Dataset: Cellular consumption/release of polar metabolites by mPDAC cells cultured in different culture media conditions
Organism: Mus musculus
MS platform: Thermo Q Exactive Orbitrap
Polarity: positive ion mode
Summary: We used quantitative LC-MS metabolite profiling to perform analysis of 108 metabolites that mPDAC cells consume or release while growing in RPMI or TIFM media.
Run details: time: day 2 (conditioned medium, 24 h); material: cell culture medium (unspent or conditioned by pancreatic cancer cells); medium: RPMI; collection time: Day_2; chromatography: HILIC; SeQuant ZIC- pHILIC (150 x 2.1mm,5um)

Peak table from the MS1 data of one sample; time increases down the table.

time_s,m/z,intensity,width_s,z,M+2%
317,522.874,7.0e4,23,-,-
317,264.124,6.8e4,17,-,-
317,120.056,6.1e4,11,-,-
317,234.918,5.1e4,58,-,-
318,232.191,6.0e4,36,-,-
318,401.248,4.8e4,18,-,-
320,204.124,1.9e5,28,-,-
320,115.123,1.1e5,82,-,-
320,316.119,1.1e5,17,-,-
320,149.024,7.3e4,34,-,-
320,239.150,7.0e4,11,-,-
320,424.007,5.3e4,13,-,-
320,297.218,5.3e4,10,-,-
320,540.448,5.0e4,7,-,-
320,276.217,4.6e4,14,-,-
320,179.064,4.4e4,17,-,-
321,227.085,6.7e5,14,1,-
321,198.088,3.8e5,16,-,-
321,153.141,2.9e5,17,-,-
321,267.078,2.5e5,18,-,-
321,127.123,8.9e4,16,-,-
321,199.170,7.1e4,124,-,-
321,166.055,6.8e4,10,-,-
321,419.316,5.0e4,89,-,-
321,186.113,4.4e4,10,-,-
322,411.178,2.1e5,11,-,-
322,158.118,1.7e5,17,-,-
322,164.067,7.0e4,64,-,-
322,217.119,6.8e4,38,-,-
322,798.694,6.5e4,10,-,-
322,354.286,6.2e4,35,-,-
322,512.505,6.0e4,34,-,-
322,614.484,4.7e4,8,-,-
322,314.180,4.5e4,8,-,-
322,125.091,4.4e4,17,-,-
323,348.159,1.3e5,12,-,-
323,166.059,1.2e5,12,-,-
323,638.133,1.1e5,18,-,-
323,159.531,9.8e4,6,-,-
323,77.039,8.1e4,8,-,-
323,159.591,7.2e4,32,-,-
323,350.418,7.2e4,24,-,-
323,424.001,7.0e4,32,-,-
323,221.134,6.2e4,10,-,-
323,272.151,6.0e4,11,-,-
323,104.062,5.7e4,17,-,-
323,459.286,5.3e4,11,-,-
323,224.129,5.1e4,50,-,-
323,144.102,4.7e4,17,-,-
324,166.076,4.4e5,12,-,-
324,166.064,3.2e5,11,-,-
324,131.091,2.6e5,16,-,-
324,244.064,1.5e5,18,-,-
324,298.115,1.2e5,22,-,-
324,172.076,1.0e5,11,-,-
324,315.159,8.0e4,12,-,-
324,136.097,7.5e4,36,-,-
324,163.108,6.9e4,60,-,-
324,159.594,6.1e4,43,-,-
324,556.364,5.9e4,14,-,-
324,115.998,5.8e4,10,-,-
324,74.852,5.0e4,8,-,-
324,238.156,4.8e4,8,-,-
324,256.176,4.8e4,41,-,-
324,85.215,4.6e4,18,-,-
324,252.171,4.5e4,7,-,-
324,237.907,4.3e4,28,-,-
326,190.087,5.6e5,14,-,-
326,404.219,4.8e5,17,1,-
326,131.049,4.4e5,16,1,-
326,149.060,4.4e5,17,-,-
326,118.065,2.9e5,17,-,-
326,377.175,2.2e5,12,-,-
326,174.113,1.9e5,18,-,-
326,107.049,7.3e4,16,-,-
326,469.810,6.9e4,28,-,-
326,79.054,6.8e4,19,-,-
326,213.160,6.8e4,65,-,-
326,355.341,6.5e4,13,-,-
326,213.094,6.4e4,20,-,-
326,294.447,6.3e4,30,-,-
326,384.585,6.2e4,10,-,-
326,184.731,5.6e4,23,-,-
326,753.771,5.4e4,16,-,-
326,144.157,5.0e4,24,-,-
326,149.337,4.5e4,32,-,-
327,210.051,3.3e5,17,1,-
327,503.422,1.8e5,17,1,-
327,159.534,1.5e5,28,-,-
327,77.039,1.3e5,7,-,-
327,135.076,1.3e5,7,-,-
327,865.311,9.3e4,29,-,-
327,253.196,9.1e4,12,-,-
327,261.160,8.8e4,17,-,-
327,159.475,7.6e4,30,-,-
327,523.457,7.0e4,13,-,-
327,385.326,6.5e4,20,-,-
327,165.626,6.3e4,11,-,-
327,154.086,6.3e4,13,-,-
327,161.108,6.2e4,14,-,-
327,662.517,6.2e4,10,-,-
327,250.890,6.0e4,52,-,-
327,167.101,5.7e4,10,-,-
327,128.709,5.4e4,24,-,-
327,604.387,4.9e4,11,-,-
328,103.054,2.6e5,14,-,-
328,144.081,2.3e5,17,-,-
328,137.083,1.4e5,18,-,-
328,171.077,8.8e4,19,-,-
328,176.092,8.6e4,25,-,-
328,263.136,7.8e4,12,-,-
328,130.061,6.2e4,34,-,-
328,512.417,6.2e4,57,-,-
328,668.747,5.9e4,8,-,-
328,256.783,5.8e4,32,-,-
328,118.083,5.6e4,6,-,-
328,183.114,5.5e4,37,-,-
328,586.855,5.5e4,25,-,-
328,204.107,5.5e4,14,-,-
328,113.241,4.9e4,16,-,-
328,168.150,4.7e4,11,-,-
328,133.073,4.4e4,37,-,-
329,128.108,4.3e5,18,-,-
329,167.084,4.3e5,17,-,-
329,158.093,2.5e5,34,-,-
329,277.166,1.7e5,16,-,-
329,237.137,1.3e5,19,-,-
329,158.097,8.6e4,49,-,-
329,168.077,7.9e4,32,-,-
329,251.078,7.0e4,16,-,-
329,164.113,5.6e4,40,-,-
329,152.945,5.1e4,29,-,-
330,166.098,6.4e5,152,-,-
330,148.118,1.2e5,148,-,-
330,91.054,1.2e5,17,-,-
330,388.343,1.0e5,10,-,-
330,148.076,8.8e4,8,-,-
330,397.111,7.2e4,7,-,-
330,192.139,7.0e4,14,-,-
330,188.958,6.8e4,14,-,-
330,228.233,5.4e4,8,-,-
330,506.437,5.0e4,14,-,-
330,232.118,5.0e4,18,-,-
332,166.062,1.4e5,19,-,-
332,166.116,1.2e5,19,-,-
332,250.043,1.2e5,16,-,-
332,147.113,9.2e4,38,-,-
332,255.207,7.4e4,25,-,-
332,171.138,6.6e4,88,-,-
332,187.108,6.3e4,35,-,-
332,234.186,5.2e4,14,-,-
332,183.161,4.8e4,17,-,-
332,106.000,4.7e4,14,-,-
332,188.445,4.4e4,31,-,-
332,164.137,4.4e4,10,-,-
333,312.112,1.5e5,22,-,-
333,247.141,8.7e4,16,-,-
333,213.114,6.2e4,44,-,-
333,141.103,5.1e4,7,-,-
334,166.069,1.0e5,10,-,-
334,208.138,8.6e4,17,-,-
334,522.874,7.2e4,31,-,-
334,166.118,6.9e4,7,-,-
334,82.048,6.7e4,25,-,-
334,553.907,6.0e4,6,-,-
335,165.076,2.6e5,17,-,-
335,146.082,2.0e5,22,-,-
336,187.058,1.2e5,18,-,-
336,255.146,5.4e4,14,-,-
336,120.056,4.8e4,23,-,-
338,214.065,1.1e5,14,-,-
338,424.086,8.7e4,8,-,-
338,106.536,7.2e4,6,-,-
338,131.118,6.4e4,19,-,-
338,211.170,6.0e4,77,-,-
338,186.149,4.8e4,13,-,-
338,388.254,4.6e4,12,-,-
339,184.118,6.4e4,17,-,-
339,183.106,6.4e4,16,-,-
339,200.103,5.1e4,13,-,-
339,208.133,5.0e4,23,-,-
340,211.130,6.7e5,16,-,-
340,316.137,3.7e5,30,-,-
340,189.074,2.1e5,16,-,-
340,139.098,1.4e5,17,-,-
340,173.092,1.4e5,24,-,-
340,192.143,1.1e5,19,-,-
340,332.150,5.2e4,25,-,-
340,194.129,4.6e4,12,-,-
341,145.118,1.8e5,19,-,-
341,656.893,6.7e4,7,-,-
341,125.060,6.3e4,19,-,-
341,341.048,5.8e4,18,-,-
341,405.200,5.0e4,46,-,-
341,332.331,4.8e4,10,-,-
341,326.196,4.7e4,31,-,-
341,202.144,4.5e4,14,-,-
342,372.133,9.0e4,17,-,-
342,294.107,6.3e4,7,-,-
342,264.160,5.6e4,17,-,-
342,226.108,4.5e4,12,-,-
344,160.097,6.0e5,17,1,-
344,142.087,3.6e5,22,-,-
344,233.112,2.1e5,16,-,-
344,297.163,9.9e4,22,-,-
344,135.067,9.4e4,18,-,-
344,317.141,6.1e4,18,-,-
345,258.134,4.5e5,26,1,-
345,182.080,7.6e4,23,-,-
345,330.203,6.0e4,26,-,-
345,203.115,5.8e4,30,-,-
345,167.083,5.6e4,14,-,-
345,234.918,5.3e4,28,-,-
345,320.152,5.3e4,22,-,-
346,248.150,2.2e5,25,1,-
346,216.135,1.6e5,11,-,-
346,73.538,1.6e5,19,-,-
346,294.101,9.5e4,7,-,-
346,294.207,8.9e4,35,-,-
346,397.199,6.3e4,13,-,-
346,125.091,5.0e4,10,-,-
346,142.117,4.8e4,18,-,-
346,164.137,4.6e4,13,-,-
347,274.142,4.6e5,17,-,-
347,398.129,8.1e4,23,-,-
347,149.083,7.7e4,29,-,-
347,320.109,7.1e4,8,-,-
347,181.100,6.4e4,16,-,-
348,230.139,5.7e5,30,1,-
348,189.089,2.3e5,16,-,-
348,338.119,6.7e4,20,-,-
348,291.169,5.4e4,10,-,-
350,307.142,2.6e5,14,-,-
350,168.946,6.3e4,29,-,-
350,250.888,5.3e4,14,-,-
350,154.087,4.6e4,19,-,-
350,75.100,4.6e4,11,-,-
350,662.519,4.5e4,13,-,-
351,294.169,2.4e5,23,-,-
351,934.500,7.9e4,8,-,-
351,162.097,7.3e4,36,-,-
351,120.066,5.6e4,36,-,-
352,187.121,1.2e5,14,-,-
352,256.176,5.4e4,28,-,-
353,280.140,4.7e5,26,-,-
353,159.028,4.4e5,16,-,-
353,142.057,3.0e5,5,-,-
353,369.154,2.6e5,13,-,-
353,142.046,1.0e5,10,-,-
353,142.081,8.9e4,7,-,-
353,178.073,6.9e4,14,-,-
353,145.986,6.1e4,32,-,-
353,169.098,5.9e4,25,-,-
353,424.006,5.7e4,22,-,-
354,159.090,4.4e5,14,-,-
354,141.060,3.8e5,14,-,-
354,132.066,2.6e5,23,-,-
354,200.055,8.4e4,16,-,-
354,455.189,8.3e4,12,-,-
356,143.060,4.3e5,17,-,-
356,305.100,8.3e4,13,-,-
356,364.137,7.1e4,10,-,-
356,191.165,6.3e4,25,-,-
356,154.073,6.3e4,10,-,-
356,380.338,5.5e4,32,-,-
356,261.160,4.7e4,10,-,-
357,183.090,4.4e5,18,-,-
357,180.019,2.7e5,14,-,-
357,240.110,1.5e5,14,-,-
357,262.129,9.7e4,14,-,-
357,250.080,7.2e4,11,-,-
357,144.928,7.1e4,10,-,-
358,340.349,8.8e4,7,-,-
358,202.095,5.6e4,5,-,-
358,419.316,5.4e4,8,-,-
358,229.096,4.8e4,6,-,-
358,136.105,4.5e4,61,-,-
359,159.534,1.3e5,16,-,-
359,138.043,1.1e5,16,-,-
359,151.087,6.1e4,17,-,-
359,224.306,4.8e4,8,-,-
360,222.113,7.2e4,32,-,-
360,115.953,6.8e4,7,-,-
362,195.135,4.1e5,17,-,-
362,212.104,1.6e5,12,-,-
362,212.128,1.2e5,8,-,-
362,468.390,7.8e4,22,-,-
362,210.113,7.5e4,14,-,-
362,115.618,6.2e4,8,-,-
363,102.066,4.9e5,14,-,-
363,398.375,3.9e5,13,1,-
363,408.369,1.1e5,11,-,-
363,132.078,9.6e4,7,-,-
363,168.123,9.3e4,16,-,-
363,303.228,9.2e4,7,-,-
363,272.154,8.5e4,7,-,-
364,201.160,2.6e5,25,-,-
364,216.059,1.4e5,18,-,-
364,300.203,1.2e5,11,-,-
365,99.056,3.1e5,241,-,-
365,514.313,1.9e5,16,-,-
365,356.372,1.6e5,15,-,-
365,208.128,1.3e5,11,-,-
365,177.124,1.2e5,7,-,-
365,222.118,1.1e5,12,-,-
365,360.179,1.0e5,17,-,-
365,116.107,9.4e4,7,-,-
365,89.079,8.6e4,10,-,-
366,134.118,6.9e5,27,-,-
366,132.142,4.3e5,8,-,-
366,257.150,3.7e5,26,-,-
366,132.080,3.2e5,11,-,-
366,258.109,2.8e5,14,-,-
366,425.302,2.7e5,16,-,-
366,132.072,2.6e5,13,-,-
366,329.143,2.4e5,18,-,-
366,218.123,2.2e5,14,-,-
366,306.182,2.2e5,19,-,-
366,192.066,1.6e5,17,-,-
366,753.775,1.5e5,17,-,-
366,196.081,1.4e5,18,-,-
366,133.073,1.3e5,19,-,-
366,264.160,1.3e5,12,-,-
366,469.813,1.3e5,15,-,-
366,217.119,1.3e5,21,-,-
366,114.092,1.1e5,15,-,-
366,232.191,9.2e4,14,-,-
366,245.150,9.1e4,21,-,-
366,80.151,6.7e4,10,-,-
367,202.099,4.9e5,13,-,-
367,176.066,4.9e5,14,-,-
367,159.535,3.6e5,13,-,-
367,144.103,3.4e5,17,-,-
367,193.134,3.0e5,52,-,-
367,341.049,2.1e5,17,-,-
367,662.516,2.1e5,14,-,-
367,159.593,2.0e5,14,-,-
367,154.045,2.0e5,33,-,-
367,865.328,1.9e5,15,-,-
367,424.007,1.8e5,15,-,-
367,108.151,1.4e5,15,-,-
367,250.890,1.3e5,14,-,-
367,221.040,1.3e5,18,-,-
367,301.950,1.3e5,13,-,-
367,411.558,1.2e5,19,-,-
367,188.129,1.2e5,20,-,-
367,74.248,9.0e4,8,-,-
367,71.804,8.4e4,11,-,-
367,72.699,8.3e4,7,-,-
367,74.228,7.7e4,9,-,-
369,638.151,3.2e5,11,-,-
369,203.103,3.0e5,20,-,-
369,228.124,2.7e5,13,-,-
369,662.508,2.3e5,21,-,-
369,200.165,2.3e5,15,-,-
369,238.181,1.9e5,51,-,-
369,553.857,1.9e5,8,-,-
369,126.066,1.6e5,13,-,-
369,384.584,1.5e5,16,-,-
369,168.775,1.4e5,16,-,-
369,211.763,1.4e5,13,-,-
369,245.196,1.4e5,16,-,-
369,149.337,1.4e5,17,-,-
369,197.556,1.4e5,16,-,-
369,97.533,1.4e5,18,-,-
369,99.431,1.3e5,14,-,-
369,188.445,1.3e5,15,-,-
369,81.562,1.1e5,16,-,-
369,753.864,1.1e5,5,-,-
369,102.889,8.3e4,20,-,-
369,82.048,8.1e4,27,-,-
369,90.458,7.9e4,18,-,-
369,78.099,7.1e4,20,-,-
369,70.637,6.8e4,9,-,-
370,95.061,3.3e5,173,-,-
370,75.032,2.3e5,13,-,-
370,214.100,2.3e5,11,-,-
370,212.106,2.1e5,12,-,-
370,865.304,2.1e5,9,-,-
370,263.197,1.9e5,9,-,-
370,159.475,1.6e5,18,-,-
370,90.092,1.5e5,38,-,-
370,517.422,1.5e5,16,-,-
370,119.329,1.4e5,8,-,-
370,274.700,1.4e5,14,-,-
370,232.648,1.4e5,18,-,-
370,216.327,1.3e5,15,-,-
370,220.134,1.3e5,24,-,-
370,113.241,1.2e5,12,-,-
370,104.427,1.2e5,15,-,-
370,73.029,1.2e5,12,-,-
370,454.005,1.2e5,11,-,-
370,162.562,1.1e5,21,-,-
370,109.809,1.1e5,18,-,-
370,121.251,1.1e5,13,-,-
370,395.815,1.1e5,8,-,-
370,85.261,1.1e5,15,-,-
370,115.618,1.0e5,11,-,-
370,82.284,9.9e4,14,-,-
370,264.961,9.9e4,15,-,-
